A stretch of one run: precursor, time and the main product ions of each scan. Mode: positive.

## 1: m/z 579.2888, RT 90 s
301.1410 100; 521.3414 79; 579.2951 26; 520.3384 11; 519.3250 9;
184.0720 6; 503.3344 3

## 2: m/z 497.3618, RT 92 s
184.0730 100; 185.0762 35; 479.3319 17; 125.0002 5; 104.1078 3

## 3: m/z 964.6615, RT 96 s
518.3191 100; 496.3387 13; 459.2474 5

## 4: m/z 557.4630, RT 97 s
522.4215 100; 540.4243 54; 372.2288 44; 371.2264 31; 504.4096 28;
499.3469 14; 133.0861 11; 392.3602 8; 177.1131 7; 486.4047 6

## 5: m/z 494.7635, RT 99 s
477.3432 100; 476.3687 98; 441.3679 93; 476.4062 90; 473.2722 69;
458.3725 57; 459.3483 54; 376.2880 46; 184.0694 46; 104.1102 35

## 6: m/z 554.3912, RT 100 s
496.3387 100; 554.3914 15; 184.0734 13; 478.3285 9

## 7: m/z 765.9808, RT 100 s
518.3198 100; 765.9859 25; 459.2440 21; 519.3256 5

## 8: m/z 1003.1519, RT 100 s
1003.1546 100; 991.6655 23; 992.6615 22; 496.3409 7; 518.3198 5;
497.3448 2; 519.3235 2; 510.3516 1; 993.6454 1; 991.7645 1

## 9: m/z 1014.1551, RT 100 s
518.3198 100; 1014.1487 82; 519.3220 35; 459.2471 28; 460.2479 4

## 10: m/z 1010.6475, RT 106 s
518.3207 100; 544.3345 97; 496.3372 7; 519.3207 6; 459.2457 5;
545.3342 5; 485.2549 4; 546.3392 4

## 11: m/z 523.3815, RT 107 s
184.0732 100; 505.3480 63; 185.0764 34; 104.1078 22; 340.2922 7;
105.1110 6; 521.6948 6; 124.9997 6; 86.0974 4; 446.2734 3

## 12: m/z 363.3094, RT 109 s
363.3148 100; 195.1217 98; 133.0851 46; 89.0607 41; 346.3040 25;
303.2151 25; 251.0446 25; 281.1751 20; 149.0218 15; 346.2541 15

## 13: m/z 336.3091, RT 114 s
151.0959 100; 319.2860 55; 89.0603 23; 133.0849 9

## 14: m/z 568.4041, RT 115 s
510.3539 100; 568.4091 22; 184.0728 17; 492.3430 5

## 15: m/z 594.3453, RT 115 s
594.3524 100; 535.2846 20; 576.4590 11; 559.4706 10; 558.4601 7;
497.0934 4; 370.1916 4; 104.1075 3; 577.5015 2; 184.0743 2

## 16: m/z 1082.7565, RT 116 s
1082.7411 100; 544.3372 50; 542.3176 10; 532.3378 5; 485.2635 3;
518.3221 2; 560.3195 2

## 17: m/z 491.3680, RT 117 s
491.3685 100; 435.1656 41; 229.0021 12; 239.1624 8; 211.1306 5;
183.0415 4; 379.1068 3; 165.0304 2; 303.2281 2; 474.3644 2

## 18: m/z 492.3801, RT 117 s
436.1713 100; 475.3705 50; 475.2009 40; 229.0013 28; 439.3542 26;
377.0867 22; 457.3639 19; 435.1712 18; 433.1570 16; 211.1306 12

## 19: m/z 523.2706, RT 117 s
184.0734 100; 505.3474 54; 185.0761 27; 104.1076 22; 505.4222 11;
523.2639 9; 340.2968 5; 105.1099 5; 521.6964 5; 124.9999 4

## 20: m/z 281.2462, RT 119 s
151.0279 100; 150.0260 85; 149.0235 43; 207.0906 17; 281.2462 16;
206.0885 5; 123.0309 5; 263.2327 4; 205.0886 4; 122.0300 3

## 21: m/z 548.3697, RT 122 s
531.2722 100; 548.3654 75; 119.0856 31; 397.1992 12; 263.1270 11;
184.0725 11; 133.0646 7; 411.1799 6; 489.2366 6; 530.3577 6

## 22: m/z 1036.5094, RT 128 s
531.2719 100; 1036.5042 58; 548.2977 57; 397.1976 5

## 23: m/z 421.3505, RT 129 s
421.3443 100; 239.1486 30; 257.0008 12; 133.0867 7; 403.3514 5;
177.1109 5; 231.0149 5; 360.9597 4; 314.0034 3; 89.0612 3

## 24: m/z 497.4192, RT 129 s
497.4151 100; 184.0726 73; 443.3809 40; 479.3279 40; 461.3986 37;
185.0766 17; 377.1911 11; 104.1086 9; 425.3908 8; 263.2349 7

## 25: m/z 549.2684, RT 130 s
532.2776 100; 119.0861 38; 120.0896 16; 398.2053 16; 263.1278 11;
264.1322 9; 412.1824 9; 133.0654 9; 531.2706 9; 489.2161 8

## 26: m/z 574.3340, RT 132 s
279.1587 100; 149.0228 54; 205.0851 43; 533.1758 9; 557.3010 8;
454.1873 7; 514.3350 7; 492.3324 6; 556.4558 5; 88.1126 5

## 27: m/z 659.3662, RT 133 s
129.1010 100; 599.3077 29; 599.3708 19; 128.1153 19; 87.0565 14;
129.1364 12; 171.1493 10; 343.2218 9; 599.2792 9; 599.3422 9

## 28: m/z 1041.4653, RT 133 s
553.2535 100; 1041.4645 77; 510.3546 19; 511.3573 14

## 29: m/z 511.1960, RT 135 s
511.1969 100; 455.1339 23; 184.0723 20; 493.3512 9; 185.0768 4;
104.1081 4; 105.1111 2; 476.2298 1; 124.9996 1; 493.3951 1

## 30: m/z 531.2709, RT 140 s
531.2722 100; 119.0850 38; 133.0645 8; 397.2005 7; 263.1282 5;
411.1810 5; 307.1149 4; 235.1516 2; 279.1207 2; 472.2859 2

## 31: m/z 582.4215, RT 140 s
524.3705 100; 582.4235 22; 184.0719 20; 506.3577 4

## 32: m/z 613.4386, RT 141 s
578.4840 100; 596.4958 72; 613.4377 54; 560.4740 53; 436.3479 13;
392.3574 10; 406.3749 8; 279.2331 7; 542.4650 6; 280.2336 5

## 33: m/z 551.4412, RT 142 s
534.2877 100; 119.0850 21; 184.0737 20; 533.4510 18; 515.4387 15;
237.1620 15; 59.0638 14; 533.4141 12; 238.1694 11; 310.1351 11

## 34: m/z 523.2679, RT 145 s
523.2709 100; 505.4197 45; 403.2162 28; 184.0702 17; 59.0617 12;
469.4034 11; 505.3496 8; 487.3960 7; 487.4172 7; 445.4129 7

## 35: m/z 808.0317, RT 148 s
546.3505 100; 808.0298 36; 487.2795 18; 547.3514 4

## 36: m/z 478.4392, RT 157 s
478.4418 100; 88.1122 84; 442.3710 24; 461.3499 19; 297.1160 19;
460.1946 18; 443.3422 18; 460.3770 17; 418.1978 14; 460.4160 12

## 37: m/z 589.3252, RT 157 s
589.3256 100; 59.0631 14; 531.2735 1; 119.0851 1

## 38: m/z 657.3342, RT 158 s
640.3146 100; 657.3335 37; 584.2491 26; 637.3027 15; 638.3042 13;
583.2471 10; 639.3122 7; 581.2465 5; 582.2495 4; 528.1869 4

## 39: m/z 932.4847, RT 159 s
637.3058 100; 654.3312 46; 932.4828 14; 581.2445 11

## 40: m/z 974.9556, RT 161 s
974.9562 100; 637.3024 98; 659.2845 69; 654.3286 27; 638.3057 11;
581.2390 11; 639.3083 6; 966.4471 6; 660.2893 4

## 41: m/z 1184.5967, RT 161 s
531.2720 100; 1184.5961 64; 548.2979 12; 637.2988 10; 397.1991 5;
654.3313 4

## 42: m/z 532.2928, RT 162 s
119.0853 100; 120.0886 38; 398.2029 23; 133.0648 20; 412.1838 16;
263.1265 13; 264.1291 11; 397.1991 8; 134.0675 7; 308.1179 7

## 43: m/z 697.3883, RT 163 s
637.3030 100; 581.2405 26; 525.1780 6

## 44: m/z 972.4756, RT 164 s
637.3030 100; 972.4734 45; 654.3289 39; 581.2420 10; 638.3055 4

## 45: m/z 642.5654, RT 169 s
642.5593 100; 281.2451 17; 317.2671 12; 362.2349 7; 361.2305 6;
299.2585 6; 263.2354 5; 625.4942 4; 579.4890 3; 245.2260 3

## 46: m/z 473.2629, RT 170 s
473.2635 100; 59.0630 24; 306.1982 5; 456.2256 2; 305.1922 2;
438.3642 2; 309.2003 2; 406.3217 1; 173.0972 1; 145.0979 1

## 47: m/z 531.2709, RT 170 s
531.2732 100; 119.0859 50; 397.2000 13; 133.0652 10; 411.1773 9;
263.1269 9; 307.1190 5; 235.1459 3; 243.1021 2

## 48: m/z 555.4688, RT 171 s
555.4711 100; 59.0633 16; 520.4258 1; 356.0642 1

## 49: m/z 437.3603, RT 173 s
437.3583 100; 377.1233 14; 419.3526 3; 261.0434 3; 419.3880 1;
401.3302 1; 235.0631 1; 420.2445 1; 392.2975 1; 217.0473 1

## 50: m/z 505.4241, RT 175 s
505.4230 100; 469.3999 12; 488.2810 12; 487.4243 8; 445.4124 4;
233.2163 4; 469.4319 2; 461.4335 2; 371.3022 2; 487.4025 2

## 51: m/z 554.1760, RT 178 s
371.1004 100; 355.0672 66; 554.1811 24; 223.0635 23; 281.0504 18;
537.1473 15; 266.9987 12; 207.0326 10; 420.1847 8; 519.1501 6

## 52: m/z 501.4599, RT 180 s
501.4566 100; 59.0633 25; 369.3548 5; 484.2825 1; 499.8719 1;
466.3896 1; 434.3338 1

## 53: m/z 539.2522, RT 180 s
539.2551 100; 522.4218 41; 159.0791 20; 184.0719 19; 483.2007 14;
504.4113 12; 231.0765 11; 521.3804 9; 175.0154 7; 387.2488 6

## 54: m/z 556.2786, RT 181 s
539.2558 100; 373.0996 98; 357.0674 50; 371.0995 32; 556.2754 32;
372.1039 24; 223.0638 18; 356.0720 18; 539.1494 17; 225.0587 15

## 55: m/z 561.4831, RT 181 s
561.4810 100; 543.4668 4; 502.2974 3; 525.4518 1; 463.3891 1;
319.2576 1; 419.4012 1; 525.4778 1; 293.2534 1; 279.2318 1

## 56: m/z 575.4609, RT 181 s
575.4616 100; 557.4588 27; 280.1604 10; 279.1581 9; 539.4440 8;
149.0235 7; 433.1539 6; 205.0854 4; 206.0896 4; 150.0262 3

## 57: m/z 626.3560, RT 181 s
433.3692 100; 626.3581 81; 609.3923 55; 167.0722 19; 591.4357 9;
345.2590 9; 609.4915 8; 88.1119 7; 279.2312 6; 346.2480 6

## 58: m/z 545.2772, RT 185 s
435.1642 100; 545.2794 50; 229.0027 29; 183.0412 13; 321.2401 10;
379.1055 8; 247.1683 3; 165.0337 3

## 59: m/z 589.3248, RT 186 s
589.3246 100; 59.0628 16; 571.4611 1

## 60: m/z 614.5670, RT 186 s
281.2473 100; 579.4971 85; 317.2686 75; 597.5076 61; 299.2580 35;
561.4863 35; 263.2360 31; 245.2253 15; 437.3968 4; 543.4775 3

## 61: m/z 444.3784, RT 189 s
444.3771 100; 324.2283 45; 310.2129 28; 59.0618 22; 408.3926 16;
384.2569 15; 323.2293 14; 427.3635 13; 381.3719 13; 427.3794 12

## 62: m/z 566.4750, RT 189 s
531.4380 100; 566.4666 54; 549.4445 53; 251.1997 44; 513.4294 30;
495.4277 19; 377.3411 15; 531.4709 12; 485.4307 9; 407.3229 9

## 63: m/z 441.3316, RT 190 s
406.3745 100; 323.2267 53; 383.3032 36; 423.3572 18; 405.3798 12;
423.3805 10; 381.1873 10; 424.4002 9; 381.2602 7; 322.2769 7

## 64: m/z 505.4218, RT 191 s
505.4172 100; 469.3923 13; 445.2776 7; 324.2258 7; 444.2677 5;
311.2237 5; 487.4004 4; 487.4311 3; 323.2256 3; 393.1765 2

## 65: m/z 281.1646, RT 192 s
151.0273 100; 150.0254 88; 149.0217 62; 281.1621 23; 207.0903 19;
245.2256 7; 206.0869 7; 263.2385 5; 205.0877 4; 81.0706 4

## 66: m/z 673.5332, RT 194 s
329.2415 100; 673.5323 69; 367.2777 18; 389.2669 5

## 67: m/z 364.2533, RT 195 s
329.2948 100; 347.3066 59; 323.2258 39; 255.2582 14; 328.2944 9;
253.2494 6; 254.2594 6; 327.2842 5; 346.3006 4; 57.0725 3

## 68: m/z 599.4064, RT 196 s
220.1772 100; 219.1734 85; 221.1801 38; 582.3802 13; 546.4915 10;
528.4795 5; 564.5056 5; 581.4445 5; 581.4747 4; 321.2392 4

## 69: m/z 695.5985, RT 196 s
351.3066 100; 695.5947 55; 635.4545 36; 580.5334 13; 355.2156 6

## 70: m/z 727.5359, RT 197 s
667.5143 100; 443.2640 15; 727.5389 12; 309.2099 10; 607.4929 7;
383.2469 4; 323.2233 3

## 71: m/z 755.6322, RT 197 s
755.6285 100; 411.2437 29; 329.2397 14; 657.4448 13; 695.3975 13;
711.4954 9; 695.4940 8; 367.2814 7; 59.0641 7; 695.5151 5

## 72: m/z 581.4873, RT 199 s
581.4865 100; 302.1440 18; 301.1394 13; 303.1469 12; 59.0632 8;
525.3721 8; 545.4893 7; 563.4837 5; 563.5096 3; 527.4825 2

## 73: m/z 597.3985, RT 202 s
219.1727 100; 597.4034 98; 562.4857 78; 579.4915 39; 281.2473 34;
319.2223 26; 561.4865 22; 580.5089 22; 317.2668 18; 544.4838 16

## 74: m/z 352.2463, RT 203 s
74.0966 100; 335.3015 22; 318.2856 13; 333.9503 7; 334.2612 5;
279.0887 4; 59.0629 4; 123.0823 4; 335.3291 3; 290.2885 3

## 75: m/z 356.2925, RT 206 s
356.2916 100; 339.3241 28; 339.2906 4; 253.1444 2; 88.1123 2;
303.3034 2; 338.2099 1; 296.1903 1; 59.0649 1; 321.3105 1

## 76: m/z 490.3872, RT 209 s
490.3838 100; 100.1130 40; 455.3311 21; 473.3966 6; 217.1069 5;
313.2709 4; 437.3327 1

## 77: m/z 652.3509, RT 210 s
652.3489 100; 88.1121 12; 635.2880 2; 261.1126 2; 611.3798 1;
59.0619 1; 413.2780 1; 592.3810 1; 635.3640 1; 635.3841 1

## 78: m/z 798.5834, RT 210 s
391.2832 100; 798.5813 26; 149.0229 12; 279.1569 8; 167.0345 4;
408.3087 4

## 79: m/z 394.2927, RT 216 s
394.2950 100; 151.0285 47; 150.0273 45; 149.0222 35; 152.0314 23;
377.3118 11; 281.1689 8; 169.0363 8; 116.1456 8; 282.1660 7

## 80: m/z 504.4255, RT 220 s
428.3643 100; 504.4235 69; 446.3743 61; 469.3473 9; 59.0637 5;
149.0232 5; 165.0913 4; 487.2870 4

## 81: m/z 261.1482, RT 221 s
98.9741 100; 160.0368 53; 140.0016 48; 99.9812 37; 158.9949 31;
159.0267 27; 159.9982 18; 200.0196 12; 140.9652 10; 200.0545 8

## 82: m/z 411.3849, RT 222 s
393.3734 100; 298.3141 36; 351.2577 36; 361.3046 29; 329.2393 26;
394.2968 19; 150.0254 14; 393.3431 11; 379.3479 11; 135.0783 11

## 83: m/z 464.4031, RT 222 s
447.2867 100; 74.0979 52; 165.0901 42; 429.3688 34; 181.0243 10;
382.2979 8; 447.1082 7; 423.3210 5; 447.3870 5

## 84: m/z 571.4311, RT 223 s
571.4287 100; 451.3433 29; 413.2644 16; 433.3346 12; 508.4786 8;
518.4786 6; 554.4835 5; 536.4788 5; 511.3675 5; 321.2397 4

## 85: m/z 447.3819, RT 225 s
447.3798 100; 429.3545 5; 429.3802 3; 165.0940 2; 59.0603 1;
149.0182 1; 149.0287 1; 149.0372 1; 236.9728 1; 57.0740 1

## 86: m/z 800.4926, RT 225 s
800.4979 100; 392.2896 20; 393.2930 11; 391.2820 10; 59.0636 5;
149.0225 5; 409.3245 3; 167.0361 2; 797.9185 2; 150.0260 2

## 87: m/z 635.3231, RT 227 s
635.3218 100; 579.2615 19; 523.1994 11; 467.1399 7; 219.1755 2;
361.0971 2; 163.1133 2; 355.2133 2; 279.1129 2; 59.0619 2

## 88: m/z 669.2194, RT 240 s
669.2233 100; 219.1734 26; 59.0627 13; 596.3777 6; 596.3521 6;
279.0908 5; 652.4025 3; 609.4395 2; 476.3926 2; 609.3455 2

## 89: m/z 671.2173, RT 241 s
671.2172 100; 393.3001 24; 59.0628 9; 635.4070 8; 611.2647 5;
613.4040 5; 219.1755 5; 301.1428 4; 413.2724 4; 627.1816 4

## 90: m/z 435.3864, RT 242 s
417.3713 100; 88.1132 14; 312.2974 12; 377.1214 7; 157.0826 7;
59.0630 7; 418.1666 6; 399.3702 6; 418.3477 5; 417.3392 5

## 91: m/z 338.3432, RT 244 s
338.3427 100; 59.0622 39; 321.3146 10; 279.1567 7; 60.0828 7;
60.0657 7; 256.2612 5; 303.2958 4; 149.0201 3; 280.0939 2

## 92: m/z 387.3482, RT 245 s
369.3346 100; 327.0775 41; 85.0646 25; 339.3364 20; 370.3412 16;
285.2819 14; 173.1244 13; 267.2582 13; 313.2854 12; 59.0626 12

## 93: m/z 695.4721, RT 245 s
580.5319 100; 695.4679 34; 219.1720 29; 678.4389 21; 635.4493 8;
622.3754 7; 417.3679 5; 678.5090 5; 433.1104 3

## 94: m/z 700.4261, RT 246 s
700.4282 100; 640.4471 10; 640.4120 10; 482.2580 5; 642.4379 5;
638.3942 5; 683.2679 5; 602.5289 4; 659.2803 4; 659.3062 3

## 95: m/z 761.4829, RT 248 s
761.4828 100; 219.1738 69; 744.4563 10; 179.1057 4; 688.3909 3

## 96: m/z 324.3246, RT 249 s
324.3255 100; 149.0230 18; 279.1568 18; 205.0848 8; 307.2957 1;
86.0977 1; 289.2827 1; 279.0906 1; 307.2532 1; 261.9639 1

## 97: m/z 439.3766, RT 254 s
439.3709 100; 281.2502 84; 357.2713 30; 263.2306 22; 421.3707 17;
421.4004 17; 149.0253 16; 88.1129 14; 421.3490 14; 407.3572 14

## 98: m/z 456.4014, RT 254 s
281.2470 100; 439.3767 80; 415.2664 58; 299.2584 40; 263.2318 14;
245.2269 11; 263.2454 11; 414.2668 10; 396.2917 9; 141.1283 8

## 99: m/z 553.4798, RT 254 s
489.4615 100; 535.4662 49; 517.4446 39; 517.4628 36; 500.4599 36;
518.4529 28; 499.4519 23; 433.2636 22; 385.2752 19; 471.3536 18

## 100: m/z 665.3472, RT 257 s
665.3477 100; 237.1625 18; 119.0852 11; 133.0644 9; 411.1780 8;
279.1220 5; 441.1899 4; 429.1819 4; 235.1488 3; 531.2720 3

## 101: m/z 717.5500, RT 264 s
717.5560 100; 184.0722 20; 463.3281 15; 699.5298 2; 699.5562 2;
392.2894 1; 465.3410 1; 657.3707 1; 700.3801 1; 699.1417 1

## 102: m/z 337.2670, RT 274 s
59.0628 100; 279.0919 6; 321.3106 5; 216.9462 4

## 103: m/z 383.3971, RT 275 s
383.4001 100; 301.1401 89; 338.3488 10; 365.3067 5; 157.1009 3;
81.0715 3; 309.3215 3; 163.1532 3; 104.9919 3

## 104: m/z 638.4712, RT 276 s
621.3081 100; 301.1400 29; 638.4716 6; 377.0898 3

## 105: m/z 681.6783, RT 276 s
344.3494 100; 681.6837 45; 621.3115 31

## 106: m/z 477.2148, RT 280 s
417.1591 100; 335.1770 48; 361.0966 34; 279.1140 24; 271.2048 14;
223.0502 13; 305.0333 13; 477.2162 8; 215.1422 8; 243.1745 3

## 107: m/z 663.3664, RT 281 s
663.3663 100; 621.3077 11; 622.3099 6; 605.3107 5; 184.0725 3;
627.4922 3; 509.1662 3; 603.4106 2; 271.2050 2; 565.2684 2

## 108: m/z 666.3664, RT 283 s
666.3657 100; 621.3081 88; 509.1816 11; 565.2451 8

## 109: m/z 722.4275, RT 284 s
621.3083 100; 722.4218 89; 102.1280 30; 509.1826 7; 565.2426 7

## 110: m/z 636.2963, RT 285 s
621.2972 100; 619.3165 55

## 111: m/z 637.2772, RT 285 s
621.3066 100; 565.2473 29; 509.1841 22; 525.1770 10; 637.2795 8;
335.1807 6; 581.2361 6; 509.1607 5; 279.1047 4; 453.1130 4

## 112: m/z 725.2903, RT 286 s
643.2898 100; 725.2913 54; 624.3233 9; 684.2323 8; 623.3101 5;
622.3147 5

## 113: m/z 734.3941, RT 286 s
621.3077 100; 734.3925 80; 565.2448 6; 114.0915 4; 509.1785 3

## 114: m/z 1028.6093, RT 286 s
621.3088 100; 638.3353 36; 1028.6055 12; 565.2382 10; 509.1832 5

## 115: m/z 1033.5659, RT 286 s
1033.5635 100; 643.2905 68; 413.2646 37

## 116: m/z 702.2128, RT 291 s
702.2111 100; 371.0998 45; 355.0697 35; 445.1173 32; 429.0880 29;
644.2925 17; 341.0182 15; 281.0496 10; 667.1752 10; 643.2856 8

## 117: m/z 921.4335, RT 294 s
921.4402 100; 643.2896 94; 301.1397 36

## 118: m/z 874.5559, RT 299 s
575.4893 100; 575.5322 39; 601.5146 35; 601.4788 32; 577.5334 28;
577.5067 25; 184.0724 21; 814.4387 17; 857.5968 11; 814.3319 11

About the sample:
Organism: Homo sapiens
Study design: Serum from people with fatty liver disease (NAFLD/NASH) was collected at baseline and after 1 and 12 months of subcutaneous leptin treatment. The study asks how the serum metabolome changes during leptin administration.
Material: serum
Clinical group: fatty liver disease (NAFLD)
Method: positive mode QTOF
Time: 12 months
Treatment: subcutaneous leptin
Study: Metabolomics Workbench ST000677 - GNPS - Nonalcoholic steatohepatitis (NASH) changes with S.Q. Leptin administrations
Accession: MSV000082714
